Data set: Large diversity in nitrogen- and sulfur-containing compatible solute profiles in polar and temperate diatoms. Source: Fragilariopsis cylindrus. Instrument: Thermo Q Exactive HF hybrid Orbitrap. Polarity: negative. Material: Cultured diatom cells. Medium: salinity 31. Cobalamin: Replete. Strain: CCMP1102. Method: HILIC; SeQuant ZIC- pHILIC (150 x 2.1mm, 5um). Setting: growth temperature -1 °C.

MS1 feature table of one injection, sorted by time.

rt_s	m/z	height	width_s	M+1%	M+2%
1078	73.028	2.0e5	55	-	-
1078	60.967	1.9e5	20	-	-
1079	100.003	1.3e5	28	-	-
1079	164.082	1.2e5	6	-	-
1080	171.012	1.8e5	13	-	-
1080	164.046	1.7e5	16	-	-
1082	219.066	2.4e5	37	-	-
1082	149.008	1.6e5	14	-	-
1082	185.090	1.5e5	18	-	-
1082	91.021	1.1e5	9	-	-
1082	237.125	1.1e5	24	-	-
1083	313.186	1.6e5	22	-	-
1084	227.497	2.1e5	54	-	-
1084	94.029	1.7e5	27	-	-
1084	112.984	1.4e5	26	-	-
1085	72.008	2.0e5	15	-	-
1085	210.078	1.5e5	12	-	-
1086	71.013	1.3e5	15	-	-
1086	138.019	9.0e4	7	-	-
1087	90.009	6.6e5	16	-	-
1087	108.019	6.1e5	16	-	-
1087	99.019	5.2e5	15	-	-
1087	202.073	4.3e5	4	-	-
1087	69.008	3.8e5	12	-	-
1087	116.024	3.2e5	32	-	-
1087	139.050	3.1e5	17	-	-
1087	138.030	2.5e5	16	-	-
1087	120.019	2.4e5	11	-	-
1087	184.062	1.8e5	18	-	-
1087	200.094	1.7e5	13	-	-
1087	180.077	1.1e5	9	-	-
1089	61.027	3.4e5	32	-	-
1089	61.004	3.1e5	20	-	-
1089	146.035	2.7e5	19	-	-
1090	95.024	7.3e5	9	-	-
1090	65.997	6.9e5	16	-	-
1090	82.040	6.6e5	19	-	-
1090	121.040	6.6e5	27	-	-
1090	162.067	6.5e5	8	-	-
1090	124.051	6.5e5	15	-	-
1090	110.035	6.3e5	15	-	-
1090	93.008	5.3e5	10	-	-
1090	137.035	5.2e5	10	-	-
1090	111.055	5.0e5	12	-	-
1090	111.019	4.9e5	13	-	-
1090	149.046	4.9e5	12	-	-
1090	186.078	4.8e5	14	-	-
1090	125.035	4.8e5	10	-	-
1090	97.040	4.7e5	12	-	-
1090	138.066	4.4e5	13	-	-
1090	76.987	3.7e5	7	-	-
1090	94.004	3.6e5	11	-	-
1090	67.029	3.5e5	12	-	-
1090	76.003	3.5e5	6	-	-
1090	152.046	3.4e5	12	-	-
1090	164.046	3.4e5	8	-	-
1090	166.061	3.1e5	16	-	-
1090	198.078	3.1e5	19	-	-
1090	123.019	3.0e5	13	-	-
1090	173.083	2.9e5	22	-	-
1090	150.030	2.8e5	13	-	-
1090	191.057	2.8e5	11	-	-
1090	165.078	2.8e5	14	-	-
1090	135.055	2.7e5	21	-	-
1090	119.024	2.6e5	10	-	-
1090	119.060	2.5e5	9	-	-
1090	174.067	2.5e5	14	-	-
1090	178.062	2.3e5	10	-	-
1090	96.056	2.1e5	39	-	-
1090	72.992	2.1e5	9	-	-
1090	117.019	2.1e5	16	-	-
1090	104.024	2.0e5	12	-	-
1090	200.058	1.8e5	8	-	-
1090	141.030	1.8e5	6	-	-
1090	158.035	1.8e5	8	-	-
1090	98.035	1.8e5	16	-	-
1090	154.062	1.7e5	9	-	-
1090	174.078	1.7e5	5	-	-
1090	205.073	1.6e5	17	-	-
1090	203.094	1.6e5	11	-	-
1090	204.089	1.6e5	8	-	-
1090	135.067	1.4e5	17	-	-
1090	243.100	1.3e5	9	-	-
1090	155.036	1.1e5	6	-	-
1090	199.062	1.0e5	12	-	-
1090	217.073	1.0e5	7	-	-
1091	123.055	7.5e5	9	-	-
1091	157.051	7.0e5	9	-	-
1091	159.067	6.6e5	13	-	-
1091	175.062	6.1e5	14	-	-
1091	189.078	5.5e5	9	-	-
1091	133.051	5.4e5	20	-	-
1091	147.067	4.8e5	10	-	-
1091	160.051	3.6e5	9	-	-
1091	172.062	3.3e5	13	-	-
1091	187.062	3.3e5	28	-	-
1091	190.073	3.1e5	12	-	-
1091	216.089	2.5e5	33	-	-
1091	133.040	2.1e5	19	-	-
1091	285.039	1.7e5	31	-	-
